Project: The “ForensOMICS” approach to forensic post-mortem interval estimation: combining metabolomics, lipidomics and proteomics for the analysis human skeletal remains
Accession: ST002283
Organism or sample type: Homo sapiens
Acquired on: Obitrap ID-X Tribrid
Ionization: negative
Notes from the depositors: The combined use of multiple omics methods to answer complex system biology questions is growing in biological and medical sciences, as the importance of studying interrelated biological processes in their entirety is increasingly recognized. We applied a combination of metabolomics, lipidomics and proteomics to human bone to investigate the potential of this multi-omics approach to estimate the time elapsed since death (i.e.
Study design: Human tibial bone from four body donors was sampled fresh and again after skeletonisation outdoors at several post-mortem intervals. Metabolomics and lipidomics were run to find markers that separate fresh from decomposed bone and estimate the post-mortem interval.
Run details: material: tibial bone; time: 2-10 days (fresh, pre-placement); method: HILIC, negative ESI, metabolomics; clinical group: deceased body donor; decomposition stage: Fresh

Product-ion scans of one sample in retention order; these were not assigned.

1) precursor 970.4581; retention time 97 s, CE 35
924.437 (1000), 500.931 (607), 310.731 (556), 185.894 (460), 96.060 (258)

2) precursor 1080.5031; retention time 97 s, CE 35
1057.398 (1000), 919.453 (934), 300.057 (837), 205.933 (783), 224.135 (775)
184.155 (764), 110.012 (591), 108.093 (569), 103.994 (465)

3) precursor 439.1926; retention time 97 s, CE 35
112.985 (1000), 96.960 (270), 273.284 (256), 133.936 (251), 359.388 (222)
275.347 (211)

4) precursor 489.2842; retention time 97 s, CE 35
112.985 (1000), 68.995 (230), 453.208 (113), 453.242 (54), 136.176 (37)
432.156 (29), 337.410 (27), 131.997 (26)

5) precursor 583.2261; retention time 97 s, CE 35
547.250 (1000), 517.240 (780), 112.985 (190), 583.225 (149), 127.050 (112)
137.024 (97), 179.053 (94), 529.237 (80), 297.155 (70), 240.133 (66)
514.421 (62), 223.108 (60), 271.205 (58), 519.314 (57), 98.066 (56)
293.125 (54), 547.204 (48)

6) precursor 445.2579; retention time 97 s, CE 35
112.985 (1000), 68.995 (368), 380.975 (21)

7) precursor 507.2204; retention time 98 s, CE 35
112.985 (1000), 175.097 (823), 277.008 (521), 267.804 (502), 421.759 (497)
385.310 (470), 251.077 (449), 122.958 (425), 422.132 (402), 70.080 (373)
206.901 (370), 76.047 (364)

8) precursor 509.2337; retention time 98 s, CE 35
112.985 (1000), 463.229 (711), 265.165 (488), 509.235 (447), 100.041 (334)
198.763 (330), 238.166 (327), 228.893 (313), 455.392 (312), 406.044 (305)
80.037 (300), 105.131 (295), 110.023 (280)

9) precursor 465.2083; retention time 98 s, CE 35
89.024 (1000), 112.985 (994), 133.050 (614), 427.228 (560), 465.210 (538)
342.370 (364), 113.024 (353), 289.004 (339), 81.008 (324), 409.813 (323)
303.228 (316), 399.196 (309), 354.425 (308)

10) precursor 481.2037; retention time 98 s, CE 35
112.985 (1000), 445.208 (426), 149.045 (394), 135.146 (316), 205.143 (306)
342.872 (298), 162.831 (266), 71.069 (264)

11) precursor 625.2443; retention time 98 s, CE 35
178.050 (1000), 112.985 (1000), 579.287 (675), 273.154 (438), 259.809 (410)
323.341 (372), 325.108 (342), 125.147 (335), 92.004 (330), 284.239 (327)
120.892 (305)

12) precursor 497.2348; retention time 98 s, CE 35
112.985 (1000), 451.229 (957), 453.207 (328), 497.234 (296), 259.229 (214)
472.667 (212), 165.068 (205), 356.317 (197), 220.279 (178), 126.053 (172)

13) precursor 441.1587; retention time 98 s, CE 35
112.985 (1000), 68.995 (255), 395.203 (144), 425.365 (74), 153.065 (70)
82.880 (69), 233.017 (66)

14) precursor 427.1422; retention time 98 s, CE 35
112.985 (1000), 68.995 (417), 342.978 (413), 219.853 (226), 213.751 (219)
76.004 (199), 299.369 (198), 278.990 (196), 341.818 (190), 334.133 (188)
97.991 (178)

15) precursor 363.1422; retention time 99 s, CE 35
318.978 (1000), 168.989 (932), 118.992 (366), 327.166 (72), 297.155 (60)
178.050 (57), 61.988 (26)

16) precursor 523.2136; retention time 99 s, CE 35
112.985 (1000), 487.229 (924), 246.085 (354), 118.983 (275), 280.128 (264)
389.132 (262), 251.176 (257), 171.901 (239), 107.934 (232), 139.912 (210)

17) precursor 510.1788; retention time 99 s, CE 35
178.050 (1000), 112.985 (409), 134.060 (195), 474.198 (52), 359.281 (48)
342.161 (44), 176.916 (43), 156.003 (41)

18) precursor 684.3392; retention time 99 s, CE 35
112.985 (1000), 368.973 (242), 268.739 (229), 268.981 (224), 227.159 (217)
123.079 (210), 344.319 (202), 198.993 (187), 112.989 (186), 217.184 (178)

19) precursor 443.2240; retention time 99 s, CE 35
112.985 (1000), 68.995 (314), 397.220 (166), 397.174 (73), 325.397 (46)
155.112 (46), 422.689 (44), 89.887 (43), 184.108 (42), 72.998 (40)
219.089 (37)

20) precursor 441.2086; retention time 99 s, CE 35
112.985 (1000), 68.995 (323), 395.205 (196), 153.066 (95), 234.171 (84)
256.783 (81), 143.908 (79), 425.279 (78), 412.954 (77), 340.020 (75)
198.222 (74), 334.711 (73), 172.107 (70), 131.904 (66)

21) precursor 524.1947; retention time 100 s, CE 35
112.985 (1000), 478.241 (248), 323.285 (192), 372.175 (184), 217.097 (157)
473.215 (157), 170.786 (149), 114.909 (135)

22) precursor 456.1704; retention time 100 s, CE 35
112.985 (1000), 410.202 (528), 410.239 (401), 240.134 (214), 348.252 (139)
68.995 (134), 257.181 (133), 417.483 (133), 418.485 (132), 224.103 (125)
224.125 (122), 140.171 (120), 267.286 (115), 159.196 (115)

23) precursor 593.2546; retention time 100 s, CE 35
518.242 (1000), 548.252 (650), 168.989 (228), 548.290 (223), 81.973 (187)
512.551 (186), 485.922 (183), 188.883 (179), 94.049 (178), 198.023 (165)
80.928 (161), 82.902 (159), 165.919 (148)

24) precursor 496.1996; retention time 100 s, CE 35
112.985 (1000), 164.071 (917), 311.221 (515), 293.211 (381), 147.044 (293)
341.132 (208), 166.147 (206), 432.991 (195), 323.239 (193), 435.729 (188)
403.051 (177), 151.087 (172), 162.177 (171)

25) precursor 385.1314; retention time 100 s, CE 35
112.985 (1000), 339.165 (868), 149.096 (382), 68.995 (380), 297.154 (221)
188.780 (179), 174.804 (156), 77.002 (156)

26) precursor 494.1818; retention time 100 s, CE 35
448.222 (1000), 418.210 (580), 106.029 (407), 383.437 (393), 311.663 (365)
151.873 (354), 422.729 (346), 150.139 (325), 164.213 (319)

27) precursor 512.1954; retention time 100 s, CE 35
112.985 (1000), 466.245 (698), 178.050 (512), 327.216 (372), 100.933 (352)
320.907 (348), 209.117 (318), 90.912 (275)

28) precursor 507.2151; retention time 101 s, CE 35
318.978 (1000), 471.231 (640), 168.988 (593), 175.096 (483), 297.156 (410)
386.723 (401), 219.917 (382), 124.957 (374), 179.063 (354), 476.700 (353)
127.050 (336), 289.025 (331), 154.157 (324), 303.193 (313), 304.003 (299)
174.034 (295), 137.058 (291)

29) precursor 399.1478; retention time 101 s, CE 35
112.985 (1000), 353.181 (688), 325.200 (556), 307.189 (284), 287.117 (260)
263.300 (252), 352.840 (238), 305.826 (229), 68.995 (228), 210.983 (228)
308.800 (216)

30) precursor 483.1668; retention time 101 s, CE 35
437.214 (1000), 112.985 (429), 437.247 (340), 99.019 (218), 402.782 (208)
79.923 (198), 143.816 (198), 295.248 (184), 109.962 (174)

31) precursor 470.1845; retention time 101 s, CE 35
424.218 (1000), 380.191 (314), 112.985 (229), 304.023 (204), 392.190 (192)
296.329 (170), 419.788 (159), 129.066 (150), 282.798 (145), 360.291 (145)

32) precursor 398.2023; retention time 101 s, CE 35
112.985 (1000), 353.181 (784), 325.201 (556), 307.191 (383), 106.088 (354)
115.900 (291), 213.954 (289), 129.151 (277), 264.031 (257)

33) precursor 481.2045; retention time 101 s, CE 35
435.235 (1000), 151.025 (766), 112.985 (451), 267.848 (259), 435.201 (241)
158.003 (240), 226.967 (232)

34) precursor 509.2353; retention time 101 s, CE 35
463.229 (1000), 368.975 (953), 168.988 (702), 318.978 (651), 463.265 (621)
265.165 (417), 418.971 (349), 118.992 (277), 239.835 (251), 103.993 (250)
153.066 (247), 509.232 (245), 420.786 (232), 221.854 (222), 372.775 (221)
480.527 (218), 339.700 (212), 236.042 (212)

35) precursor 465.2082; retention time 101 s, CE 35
427.230 (1000), 112.985 (748), 89.024 (648), 329.231 (567), 81.979 (509)
419.204 (502), 386.251 (496), 308.789 (482), 441.928 (481), 265.966 (479)
156.986 (459), 215.110 (453), 178.059 (445)

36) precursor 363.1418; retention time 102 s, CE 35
318.978 (1000), 168.989 (944), 118.992 (456), 61.988 (254), 327.166 (178)
297.156 (127), 299.171 (53), 309.155 (53), 327.201 (31), 79.938 (29)
127.051 (29), 223.107 (28), 253.178 (26), 277.013 (26), 69.901 (25)

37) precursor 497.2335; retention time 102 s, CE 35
451.266 (1000), 451.229 (813), 451.328 (524), 295.176 (209), 323.207 (204)
299.171 (188), 497.235 (167), 112.985 (158), 198.149 (149), 214.084 (149)
326.000 (146), 451.198 (139), 221.914 (131), 156.998 (131), 301.001 (128)
137.936 (127), 82.895 (126)

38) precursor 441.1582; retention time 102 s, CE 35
112.985 (1000), 395.203 (468), 68.995 (404), 349.792 (334), 149.081 (312)
108.114 (277)

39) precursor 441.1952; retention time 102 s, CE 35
112.985 (1000), 301.936 (312), 274.750 (281), 180.203 (275), 370.310 (268)
132.842 (264), 295.075 (263), 108.944 (263)

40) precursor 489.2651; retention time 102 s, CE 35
112.985 (1000), 453.246 (926), 453.281 (698), 426.234 (651), 100.933 (548)
398.237 (536), 269.959 (407), 132.075 (398), 230.924 (365), 335.076 (352)
330.722 (352), 302.020 (344), 72.894 (334)

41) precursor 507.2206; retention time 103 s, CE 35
461.253 (1000), 471.231 (880), 118.955 (774), 318.978 (769), 178.895 (758)
425.959 (739), 230.919 (727), 116.982 (683), 95.933 (671)

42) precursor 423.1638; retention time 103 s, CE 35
333.154 (1000), 130.061 (779), 148.935 (688), 329.656 (684), 207.050 (656)
91.886 (649)

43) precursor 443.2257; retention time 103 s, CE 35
397.223 (1000), 143.082 (664), 397.166 (604), 365.144 (603), 173.089 (569)
77.978 (568), 435.123 (539), 110.073 (519), 151.051 (496), 336.086 (496)
159.834 (494), 278.006 (493)

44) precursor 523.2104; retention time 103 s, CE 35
392.975 (1000), 242.985 (77), 477.244 (46), 520.254 (45), 452.970 (43)
444.926 (40), 193.226 (39), 203.144 (37), 297.190 (37), 151.124 (34)

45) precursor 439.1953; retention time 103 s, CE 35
112.985 (1000), 71.019 (394), 208.148 (389), 393.176 (388), 392.113 (349)
69.002 (319)

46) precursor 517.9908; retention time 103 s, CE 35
472.275 (1000), 368.975 (488), 472.219 (292), 277.143 (280), 240.134 (221)
455.222 (190), 149.119 (184), 104.121 (169), 224.092 (165), 100.933 (163)
96.001 (160), 91.989 (156), 300.942 (151), 117.019 (143), 182.034 (143)

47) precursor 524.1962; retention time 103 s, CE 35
393.978 (1000), 112.985 (615), 174.829 (469), 265.146 (468), 423.033 (449)
127.042 (435), 151.087 (424), 79.033 (401), 139.024 (385), 73.096 (364)

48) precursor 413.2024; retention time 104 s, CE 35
168.988 (1000), 368.975 (983), 218.985 (247), 118.992 (79), 367.197 (73)
368.948 (49), 112.985 (39), 221.022 (28), 153.053 (26), 180.898 (23)
288.085 (23), 138.067 (23), 175.879 (21)

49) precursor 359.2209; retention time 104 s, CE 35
313.187 (1000), 313.237 (353), 285.192 (202), 313.152 (133), 359.220 (114)
61.988 (78), 295.138 (75), 129.826 (69), 340.877 (61), 292.217 (60)
341.716 (58), 192.105 (53), 77.892 (51)

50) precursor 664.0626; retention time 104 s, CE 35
664.063 (1000), 618.070 (64), 265.146 (45), 184.039 (21), 650.059 (20)
250.011 (19), 249.054 (18), 391.386 (18), 268.129 (16), 224.992 (16)
165.879 (14)

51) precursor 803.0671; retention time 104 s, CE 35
803.067 (1000), 756.064 (79), 408.823 (42), 363.794 (41), 376.440 (41)
455.854 (39), 428.942 (34), 226.839 (33), 116.972 (30), 136.128 (28)
120.020 (27), 108.989 (21), 98.932 (19)
